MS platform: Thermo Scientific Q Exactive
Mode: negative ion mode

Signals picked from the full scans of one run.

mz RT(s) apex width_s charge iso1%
218.053 498 4.2e4 23 - -
281.107 501 6.3e4 18 - -
244.109 504 1.2e5 9 - -
114.057 504 3.8e4 16 - -
163.082 506 1.3e5 29 - -
199.058 506 5.4e4 22 - -
183.092 507 4.2e4 13 - -
232.979 509 4.3e4 73 - -
176.983 510 5.1e4 58 - -
176.033 512 5.3e4 23 - -
174.036 513 1.5e5 23 - -
140.963 515 6.6e4 16 - -
134.844 515 3.8e4 74 - -
137.892 518 9.8e4 87 - -
130.051 518 4.9e4 15 - -
224.803 519 1.0e5 67 - -
172.088 519 5.6e4 9 - -
177.905 519 5.2e4 73 - -
92.006 519 4.7e4 16 - -
259.113 522 1.4e5 15 - -
226.801 522 5.2e4 66 - -
176.002 523 1.5e5 16 - -
132.900 523 1.5e5 97 - -
187.042 523 9.3e4 17 - -
156.998 523 8.3e4 117 - -
313.097 523 7.9e4 12 - -
235.068 523 4.5e4 12 - -
135.894 525 3.2e5 94 - -
171.027 525 6.7e4 22 - -
153.103 526 2.5e5 10 - -
89.051 526 2.4e5 17 - -
236.952 526 1.0e5 56 - -
71.013 526 7.2e4 118 - -
200.061 526 5.4e4 12 - -
229.072 526 5.3e4 10 - -
92.062 526 4.6e4 20 - -
134.944 526 3.9e4 45 - -
200.889 526 3.8e4 45 - -
185.043 528 2.1e5 12 - -
201.057 528 2.0e5 12 1 9
136.892 528 6.4e4 20 - -
336.135 529 1.5e5 15 1 18
196.994 529 1.1e5 81 - -
103.006 531 3.9e5 4 - -
88.998 531 2.1e5 26 - -
198.892 531 5.9e4 51 - -
72.009 531 4.9e4 87 - -
156.965 531 4.7e4 51 - -
92.006 531 4.0e4 36 - -
190.025 532 7.4e4 116 - -
249.051 535 6.1e4 13 - -
180.926 538 5.4e4 47 - -
223.020 538 4.7e4 45 - -
84.045 538 4.4e4 19 - -
128.035 539 2.0e5 17 1 8
99.006 539 1.7e5 86 - -
117.055 539 9.1e4 13 - -
123.988 542 8.3e4 44 - -
181.009 542 8.0e4 44 - -
153.103 544 1.2e5 12 - -
211.882 544 4.2e4 54 - -
278.000 547 9.5e4 74 - -
283.023 547 7.0e4 11 - -
307.067 547 5.5e4 6 - -
285.085 548 2.9e5 13 1 14
225.064 548 1.9e5 14 - -
89.051 548 1.5e5 13 - -
288.060 548 1.3e5 13 - -
141.070 548 7.9e4 26 - -
137.024 548 7.1e4 112 - -
159.092 548 5.3e4 13 - -
346.018 548 4.3e4 10 - -
151.026 549 2.7e5 26 - -
194.905 549 2.5e5 72 - -
429.154 549 1.9e5 8 1 20
142.066 549 1.6e5 13 - -
239.059 549 1.6e5 13 - -
204.079 549 1.5e5 13 - -
320.996 549 1.0e5 14 - -
407.172 549 1.0e5 11 - -
148.970 549 5.3e4 26 - -
200.048 551 2.1e5 6 1 16
318.999 551 1.2e5 15 - -
117.928 551 1.1e5 59 - -
330.918 551 1.0e5 16 - -
299.070 551 8.4e4 14 - -
168.041 551 6.4e4 120 - -
241.056 551 5.8e4 8 - -
412.125 551 4.9e4 13 - -
186.056 551 4.0e4 8 - -
311.912 551 3.9e4 10 - -
195.905 551 3.8e4 62 - -
390.143 552 2.8e5 13 1 30
368.161 552 2.7e5 11 1 22
118.066 552 2.2e5 7 - -
302.106 552 1.8e5 17 1 19
72.009 552 1.5e5 7 - -
487.112 552 9.8e4 10 - -
235.072 552 9.8e4 18 - -
115.920 552 9.4e4 14 - -
99.926 552 8.1e4 56 - -
348.139 552 7.5e4 13 - -
169.087 552 7.1e4 124 - -
284.095 552 5.6e4 11 - -
398.123 552 5.6e4 18 - -
314.905 552 5.2e4 13 - -
258.920 552 4.7e4 13 - -
489.109 552 4.7e4 8 - -
241.217 552 4.6e4 125 - -
214.832 552 4.5e4 20 - -
238.004 552 4.3e4 13 - -
340.033 554 2.9e5 20 1 12
232.068 554 2.6e5 88 - -
445.091 554 1.8e5 13 1 24
203.175 554 1.4e5 13 - -
356.171 554 1.3e5 18 - -
89.051 554 1.3e5 8 - -
312.908 554 1.2e5 14 - -
205.089 554 1.2e5 13 - -
158.061 554 1.1e5 24 - -
448.101 554 1.0e5 13 - -
280.050 554 6.1e4 27 - -
160.935 554 6.1e4 14 - -
175.001 554 6.0e4 13 - -
577.203 554 5.8e4 10 - -
122.024 554 5.6e4 29 - -
220.146 554 5.4e4 17 - -
213.186 554 5.3e4 128 - -
338.037 554 5.0e4 17 - -
116.035 554 4.8e4 81 - -
187.107 554 4.7e4 97 - -
332.915 554 4.3e4 8 - -
261.059 554 3.8e4 13 - -
106.041 555 4.1e5 103 - -
200.048 555 2.6e5 10 1 13
88.998 555 1.4e5 23 - -
334.152 555 1.2e5 15 - -
262.048 555 9.1e4 21 - -
425.123 555 7.3e4 14 - -
538.192 555 6.9e4 10 - -
220.971 555 6.6e4 18 - -
279.988 555 6.0e4 7 - -
196.025 555 4.9e4 10 - -
304.033 555 4.4e4 21 - -
281.986 555 3.9e4 13 - -
256.005 555 3.8e4 20 - -
101.061 556 4.0e5 13 - -
119.050 556 3.5e5 17 1 10
164.047 556 1.5e5 10 - -
157.087 556 9.9e4 121 - -
202.989 556 9.7e4 15 - -
158.939 556 9.7e4 25 - -
409.091 556 8.6e4 11 - -
367.106 556 7.2e4 13 - -
192.030 556 5.9e4 21 - -
433.135 556 5.4e4 17 - -
126.056 556 4.9e4 17 - -
153.868 556 4.9e4 15 - -
385.108 556 4.1e4 14 - -
171.020 556 4.0e4 41 - -
188.905 556 3.8e4 88 - -
135.971 558 2.5e5 118 - -
165.143 558 1.9e5 21 - -
163.063 558 4.8e4 13 - -
449.083 558 4.1e4 13 - -
127.897 559 4.0e5 117 - -
204.064 559 3.5e5 23 1 12
171.139 559 2.8e5 283 1 12
165.006 559 2.1e5 10 - -
148.040 559 1.9e5 34 - -
249.049 559 1.7e5 20 - -
322.061 559 1.5e5 24 1 19
209.949 559 1.3e5 10 - -
248.054 559 1.2e5 21 - -
171.102 559 1.1e5 156 - -
286.067 559 1.0e5 28 - -
218.006 559 8.7e4 39 - -
164.041 559 8.7e4 14 - -
391.125 559 7.9e4 15 - -
189.041 559 7.8e4 34 - -
212.834 559 6.7e4 21 - -
378.214 559 6.1e4 20 - -
411.141 559 5.6e4 17 - -
327.181 559 5.0e4 15 - -
427.118 559 4.5e4 18 - -
123.946 559 3.9e4 24 - -
306.083 561 1.1e5 28 - -
146.061 561 1.1e5 30 - -
216.087 561 1.0e5 13 - -
164.035 561 9.2e4 8 - -
262.022 561 7.4e4 20 - -
210.040 561 6.7e4 10 - -
328.077 561 5.6e4 28 - -
216.051 561 4.5e4 6 - -
223.798 561 4.0e4 17 - -
164.109 561 3.9e4 18 - -
227.005 561 3.9e4 121 - -
189.070 562 3.6e5 10 1 8
124.984 562 2.5e5 15 - -
164.096 562 1.3e5 15 - -
164.102 562 8.4e4 17 - -
141.071 562 5.5e4 9 - -
112.985 564 1.4e5 117 - -
85.029 564 8.4e4 161 - -
140.964 564 8.0e4 46 - -
109.040 565 3.1e5 70 - -
207.077 565 1.2e5 27 - -
105.979 565 4.6e4 28 - -
118.004 565 4.2e4 77 - -
127.040 565 4.0e4 35 - -
186.103 566 3.1e5 124 - -
267.094 566 2.5e5 11 - -
190.051 566 1.1e5 17 - -
334.020 566 9.6e4 18 - -
361.039 566 7.1e4 11 - -
204.098 566 6.6e4 10 - -
96.009 566 6.1e4 116 - -
512.285 566 5.9e4 10 - -
143.021 566 5.8e4 28 - -
240.075 566 5.4e4 14 - -
344.025 566 4.8e4 17 - -
327.994 566 4.4e4 17 - -
323.080 566 4.4e4 9 - -
99.020 566 3.9e4 24 - -
101.061 568 3.8e5 127 - -
124.984 568 3.4e5 7 - -
445.199 568 2.5e5 9 - -
318.028 568 2.0e5 11 - -
201.124 568 1.7e5 9 - -
405.164 568 1.1e5 9 - -
388.183 568 8.5e4 21 - -
517.153 568 6.5e4 6 - -
385.072 568 5.7e4 21 - -
165.055 568 4.9e4 32 - -
200.119 568 4.7e4 116 - -
416.198 568 4.4e4 11 - -
71.049 568 3.9e4 6 - -
400.054 568 3.9e4 10 - -
300.106 569 2.9e5 23 1 13
459.195 569 1.3e5 7 - -
218.006 569 1.0e5 6 - -
240.085 569 9.8e4 23 - -
346.015 569 8.7e4 11 - -
298.044 569 8.0e4 10 - -
444.203 569 6.1e4 7 - -
336.017 569 5.9e4 16 - -
282.096 569 5.8e4 10 - -
164.094 569 4.1e4 8 - -
437.503 569 3.8e4 6 - -
138.019 571 3.3e5 332 - -
141.070 571 8.3e4 32 - -
307.112 571 4.7e4 11 - -
382.109 571 4.3e4 10 - -
243.103 571 4.1e4 18 - -
181.073 572 3.0e5 11 - -
322.088 572 5.2e4 21 - -
235.061 573 6.3e4 24 - -
193.910 573 5.7e4 113 - -
123.988 573 5.1e4 13 - -
106.041 575 3.2e5 15 - -
181.009 575 8.6e4 17 - -
221.104 575 7.3e4 114 - -
122.024 575 5.3e4 14 - -
223.020 575 5.2e4 20 - -
200.048 575 4.8e4 8 - -
260.083 576 2.2e5 14 - -
250.144 576 5.8e4 31 - -
156.965 576 5.2e4 14 - -
183.102 576 4.7e4 21 - -
145.098 576 3.8e4 13 - -
242.078 578 2.1e5 11 - -
233.064 578 1.7e5 34 - -
364.124 578 1.2e5 24 - -
162.056 578 9.2e4 28 - -
132.044 578 7.8e4 13 - -
96.922 578 5.1e4 10 - -
90.971 578 4.5e4 13 - -
128.045 578 4.4e4 151 - -
216.087 578 4.2e4 11 - -
278.055 578 4.1e4 8 - -
194.045 579 1.9e5 17 - -
158.082 579 7.6e4 17 - -
163.040 579 6.7e4 22 - -
144.111 579 4.8e4 25 - -
164.139 580 3.5e5 15 - -
131.139 580 3.3e5 10 - -
317.148 580 2.5e5 13 1 25
130.064 580 2.1e5 6 - -
113.061 580 1.6e5 8 - -
244.099 580 1.6e5 24 - -
147.031 580 1.4e5 35 - -
95.980 580 1.1e5 39 - -
130.181 580 9.5e4 11 - -
242.151 580 8.1e4 11 - -
227.074 580 8.0e4 7 - -
130.245 580 7.9e4 6 - -
136.040 580 7.6e4 13 - -
129.992 580 5.8e4 21 - -
130.022 580 5.8e4 12 - -
138.860 580 5.6e4 22 - -
130.054 580 5.4e4 15 - -
190.121 580 4.6e4 8 - -
188.046 582 4.3e5 17 - -
92.928 582 4.0e5 7 - -
306.049 582 3.7e5 15 1 8
219.101 582 3.1e5 13 - -
409.147 582 3.0e5 11 1 14
173.004 582 1.9e5 22 - -
257.080 582 1.8e5 6 - -
321.080 582 1.7e5 13 - -
167.836 582 1.7e5 15 - -
214.833 582 1.4e5 18 - -
379.118 582 1.2e5 14 - -
371.179 582 1.1e5 8 - -
299.137 582 9.4e4 12 - -
382.116 582 7.1e4 4 - -
222.021 582 6.2e4 21 - -
283.264 583 3.1e5 56 1 24
377.122 583 2.8e5 12 - -
213.093 583 2.5e5 20 - -
190.042 583 1.9e5 10 - -
236.105 583 1.7e5 22 - -
317.139 583 1.3e5 14 - -
134.047 583 1.3e5 168 - -
365.166 583 1.1e5 14 - -
295.166 583 1.1e5 13 - -
289.079 583 9.8e4 11 - -
219.003 583 9.4e4 11 - -
228.038 583 7.4e4 7 - -
436.239 583 7.1e4 7 - -
285.156 583 6.4e4 10 - -
341.122 583 6.2e4 7 - -
359.150 585 2.0e5 15 - -
169.833 585 1.2e5 15 - -
448.196 585 1.0e5 8 - -
122.025 585 8.1e4 6 - -
147.085 585 7.7e4 8 - -
181.014 585 6.5e4 7 - -
512.285 585 6.3e4 7 - -
218.140 585 6.0e4 10 - -
166.063 585 5.6e4 18 - -
192.041 585 4.0e4 59 - -
170.082 585 3.8e4 41 - -
170.079 586 2.9e5 18 - -
191.034 586 1.4e5 37 - -
323.156 586 1.4e5 10 - -
214.069 586 1.4e5 20 - -
223.798 586 1.2e5 17 - -
256.236 586 1.2e5 56 - -
430.223 586 1.1e5 8 - -
103.956 586 7.1e4 21 - -
399.142 586 6.0e4 11 - -
129.893 586 5.7e4 17 - -
171.831 586 5.6e4 13 - -
221.800 587 1.6e5 18 - -
212.834 587 1.5e5 18 - -
221.154 587 1.3e5 20 - -
343.172 587 1.2e5 17 - -
252.083 587 1.1e5 22 - -
225.795 587 9.2e4 15 - -
89.035 587 5.0e4 32 - -
127.076 587 4.2e4 14 - -
226.013 589 1.0e5 31 - -
190.120 589 7.6e4 20 - -
175.001 589 6.4e4 17 - -
126.056 589 5.5e4 25 - -
157.871 589 5.4e4 30 - -
274.096 589 4.7e4 20 - -
185.082 589 4.3e4 28 - -
94.925 590 2.9e5 56 - -
221.093 590 1.8e5 10 - -
228.064 590 1.3e5 11 - -
138.987 590 5.0e4 8 - -
136.991 590 4.8e4 25 - -
130.957 590 4.3e4 25 - -
140.963 592 8.8e4 35 - -
71.013 592 6.1e4 15 - -
74.961 592 5.4e4 51 - -
130.067 593 1.0e5 17 - -
112.040 593 5.4e4 27 - -
176.983 593 4.7e4 30 - -
130.105 594 1.0e5 8 - -
122.024 594 5.3e4 13 - -
91.031 594 5.2e4 17 - -
198.892 594 4.5e4 24 - -
243.062 596 8.1e4 8 - -
164.005 596 6.3e4 6 - -
189.954 596 6.3e4 7 - -
88.997 596 5.6e4 10 - -
180.926 596 5.1e4 14 - -
139.015 597 8.3e4 23 - -
158.939 600 7.5e4 23 - -
190.120 600 6.4e4 34 - -
180.925 601 4.6e4 11 - -
105.989 603 3.9e5 48 - -
141.070 603 1.1e5 38 - -
123.989 603 7.3e4 25 - -
213.015 603 5.2e4 21 - -
131.070 603 4.6e4 30 - -
159.015 603 4.5e4 17 - -
